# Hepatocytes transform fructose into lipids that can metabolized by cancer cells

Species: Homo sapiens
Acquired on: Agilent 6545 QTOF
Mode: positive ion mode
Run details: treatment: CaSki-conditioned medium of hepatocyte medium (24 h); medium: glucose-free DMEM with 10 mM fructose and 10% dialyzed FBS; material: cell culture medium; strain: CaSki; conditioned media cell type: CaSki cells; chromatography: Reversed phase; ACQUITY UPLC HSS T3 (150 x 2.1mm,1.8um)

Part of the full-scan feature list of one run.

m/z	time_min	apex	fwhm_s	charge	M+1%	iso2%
164.1	1.35	6.0e2	2	-	-	-
157.1	1.35	5.8e2	7	-	-	-
183.1	1.35	5.8e2	8	-	-	-
207.1	1.35	5.5e2	15	-	-	-
191.1	1.35	5.4e2	4	-	-	-
232.1	1.35	5.4e2	4	-	-	-
222.2	1.35	4.9e2	8	-	-	-
446.3	1.35	4.7e2	7	-	-	-
204.1	1.35	4.6e2	4	-	-	-
209.1	1.35	4.6e2	9	-	-	-
236.1	1.35	3.8e2	6	-	-	-
196.1	1.35	3.6e2	5	-	-	-
254.9	1.35	2.9e2	2	-	-	-
159.1	1.36	7.1e2	6	-	-	-
300.2	1.36	6.8e2	3	-	-	-
197.1	1.36	6.2e2	5	-	-	-
164.1	1.36	6.2e2	4	-	-	-
180.1	1.36	5.5e2	4	-	-	-
212.1	1.36	5.5e2	4	-	-	-
198.1	1.36	5.1e2	5	-	-	-
249.2	1.36	5.1e2	2	-	-	-
267.1	1.36	5.0e2	9	-	-	-
156.1	1.36	4.8e2	4	-	-	-
226.2	1.36	4.7e2	4	-	-	-
211.1	1.36	4.1e2	9	-	-	-
200.1	1.36	4.1e2	5	-	-	-
201.1	1.36	4.0e2	6	-	-	-
225.1	1.36	3.9e2	3	-	-	-
256.8	1.36	3.9e2	2	-	-	-
187.1	1.36	3.7e2	2	-	-	-
157.1	1.36	3.5e2	4	-	-	-
189.1	1.36	3.1e2	4	-	-	-
227.2	1.36	2.7e2	3	-	-	-
199.1	1.36	6.6e2	5	-	-	-
188.1	1.36	5.9e2	4	-	-	-
160.1	1.36	5.8e2	4	-	-	-
178.1	1.36	5.2e2	6	-	-	-
213.1	1.36	4.8e2	7	-	-	-
158.1	1.36	4.6e2	4	-	-	-
402.2	1.36	4.6e2	7	-	-	-
